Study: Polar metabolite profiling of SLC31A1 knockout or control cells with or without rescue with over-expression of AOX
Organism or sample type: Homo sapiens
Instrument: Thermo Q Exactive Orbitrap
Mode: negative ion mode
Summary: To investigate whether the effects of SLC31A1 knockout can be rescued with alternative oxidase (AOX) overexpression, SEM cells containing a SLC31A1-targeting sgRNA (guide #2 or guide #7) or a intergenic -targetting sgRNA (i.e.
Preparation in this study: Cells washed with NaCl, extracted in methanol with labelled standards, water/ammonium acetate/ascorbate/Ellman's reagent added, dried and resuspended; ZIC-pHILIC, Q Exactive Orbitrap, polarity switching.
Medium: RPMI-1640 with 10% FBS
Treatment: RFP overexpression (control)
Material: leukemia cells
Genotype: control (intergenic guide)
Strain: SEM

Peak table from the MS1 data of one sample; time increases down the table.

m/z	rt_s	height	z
151.994	625	1.4e5	-
307.008	625	1.2e5	-
194.947	625	1.1e5	-
149.046	625	9.8e4	-
129.014	625	7.2e4	-
316.938	625	6.5e4	-
295.068	626	5.8e5	-
349.023	626	1.0e6	1
461.058	626	7.1e5	1
319.012	626	4.8e5	1
425.094	626	3.9e5	-
365.037	626	3.1e5	1
348.026	626	2.8e5	-
187.025	626	2.4e5	-
333.029	626	2.2e5	-
389.074	626	2.0e5	-
507.044	626	1.9e5	-
259.023	626	1.7e5	-
361.023	626	1.6e5	-
321.028	626	1.3e5	-
318.016	626	1.3e5	-
213.041	626	1.3e5	-
129.030	626	1.2e5	-
521.059	626	1.2e5	-
408.087	626	1.2e5	-
159.030	626	1.0e5	-
356.063	626	9.8e4	-
166.055	626	9.5e4	-
365.054	626	8.4e4	-
164.989	626	8.0e4	-
207.051	626	7.4e4	-
247.027	626	7.3e4	-
275.022	626	7.3e4	-
424.082	626	7.2e4	-
303.036	628	7.6e5	-
539.070	628	1.3e5	1
323.063	628	9.5e5	-
88.988	628	3.9e5	-
431.084	628	3.8e5	-
259.046	628	2.4e5	-
197.996	628	2.0e5	-
257.031	628	1.9e5	-
365.073	628	1.9e5	-
521.116	628	1.9e5	1
481.065	628	1.3e5	-
199.025	628	1.1e5	-
195.030	628	1.1e5	-
215.033	628	1.1e5	-
241.036	628	9.6e4	-
363.058	628	8.1e4	-
578.107	628	7.8e4	-
276.045	628	7.2e4	-
479.049	628	6.9e4	-
437.075	628	6.8e4	-
509.060	628	6.6e4	-
161.046	629	7.6e5	-
136.033	629	7.2e5	-
86.025	629	1.3e5	-
143.035	629	1.0e5	-
135.056	629	9.7e4	-
519.101	629	8.2e4	-
99.020	629	6.9e4	-
537.054	631	2.8e5	1
304.039	631	9.6e4	-
392.016	631	7.5e5	-
108.004	631	2.6e5	-
279.036	631	2.2e5	-
168.991	631	2.1e5	-
171.030	631	1.7e5	-
153.031	631	1.3e5	-
599.111	631	8.4e4	-
331.031	631	6.6e4	-
114.056	631	6.6e4	-
134.987	632	2.5e5	-
239.078	632	1.5e5	-
222.062	632	1.4e5	-
324.066	632	1.4e5	-
310.989	632	1.3e5	-
534.995	632	8.3e4	-
361.078	632	7.5e4	-
536.058	634	8.3e4	-
135.024	634	9.5e5	-
247.046	634	5.9e5	-
71.014	634	4.2e5	-
125.024	634	2.5e5	-
579.103	634	2.4e5	1
257.982	634	2.0e5	-
326.974	634	1.8e5	-
386.016	634	1.2e5	-
493.064	634	1.1e5	-
357.047	634	1.0e5	-
185.082	634	9.0e4	-
598.104	634	9.0e4	-
262.029	634	8.7e4	-
152.035	634	8.5e4	-
231.015	634	7.9e4	-
88.040	634	6.7e4	-
127.004	635	1.2e6	-
249.062	635	2.4e5	-
149.009	635	2.1e5	-
135.012	635	1.7e5	-
112.999	635	1.6e5	-
156.001	635	1.4e5	-
120.999	635	1.4e5	-
74.001	635	1.1e5	-
531.084	635	1.1e5	-
278.059	635	1.1e5	-
634.048	635	8.0e4	-
452.077	635	6.9e4	-
89.024	637	1.4e6	-
88.988	637	9.0e5	-
134.988	637	7.8e5	-
72.993	637	3.4e5	-
438.023	637	3.0e5	-
416.041	637	2.9e5	-
135.022	637	2.8e5	-
459.001	637	2.4e5	1
116.035	637	2.3e5	-
135.046	637	2.3e5	-
477.069	637	2.0e5	-
457.996	637	1.4e5	-
227.202	637	1.4e5	-
206.936	637	1.3e5	-
197.009	637	1.2e5	-
156.996	637	1.1e5	-
125.995	637	1.0e5	-
228.985	637	9.9e4	-
197.913	637	9.7e4	-
643.104	637	9.5e4	-
350.977	637	7.2e4	-
239.060	637	6.8e4	-
307.031	637	6.5e4	-
237.062	637	6.4e4	-
422.947	638	9.4e4	-
423.053	639	5.2e5	1
422.993	639	4.5e5	-
157.012	639	4.0e5	-
195.051	639	2.4e5	-
467.085	639	2.1e5	1
107.999	639	1.2e5	-
332.063	639	1.1e5	-
86.001	639	1.1e5	-
466.090	639	9.1e4	-
233.011	639	8.5e4	-
328.938	639	8.3e4	-
248.049	639	8.2e4	-
290.009	639	8.2e4	-
507.100	639	8.2e4	-
469.048	639	8.1e4	-
237.026	639	7.3e4	-
272.041	639	6.8e4	-
452.993	640	2.4e5	1
445.055	640	7.4e4	-
262.057	640	7.3e4	-
456.993	640	1.0e6	-
261.025	640	8.0e5	-
228.997	640	5.8e5	1
135.037	640	5.7e5	-
100.040	640	4.7e5	-
273.025	640	4.6e5	-
438.982	640	3.5e5	-
647.008	640	2.4e5	1
534.969	640	2.0e5	1
135.040	640	1.8e5	-
207.094	640	1.5e5	-
129.056	640	1.5e5	-
417.042	640	1.2e5	-
497.056	640	1.2e5	-
363.068	640	1.1e5	-
121.041	640	1.0e5	-
135.064	640	8.3e4	-
667.025	640	8.1e4	-
485.080	640	6.9e4	-
474.974	640	6.5e4	-
623.094	640	6.4e4	-
72.993	642	3.0e5	-
146.025	642	1.6e5	-
319.068	642	9.2e4	-
128.007	642	7.9e4	-
263.058	642	6.5e4	-
311.063	643	9.3e5	1
307.048	643	6.7e5	1
279.053	643	4.8e5	1
291.036	643	3.0e5	-
136.036	643	2.7e5	-
306.052	643	2.0e5	-
317.052	643	1.8e5	-
105.757	643	1.5e5	-
527.070	643	1.2e5	-
242.177	643	8.1e4	-
439.025	643	7.8e4	-
134.018	643	7.6e4	-
243.015	643	7.6e4	-
625.110	643	7.2e4	-
291.053	643	7.2e4	-
421.801	643	6.3e4	-
378.037	644	1.0e6	-
289.033	644	9.8e4	-
99.009	645	1.3e6	-
351.038	645	9.2e5	1
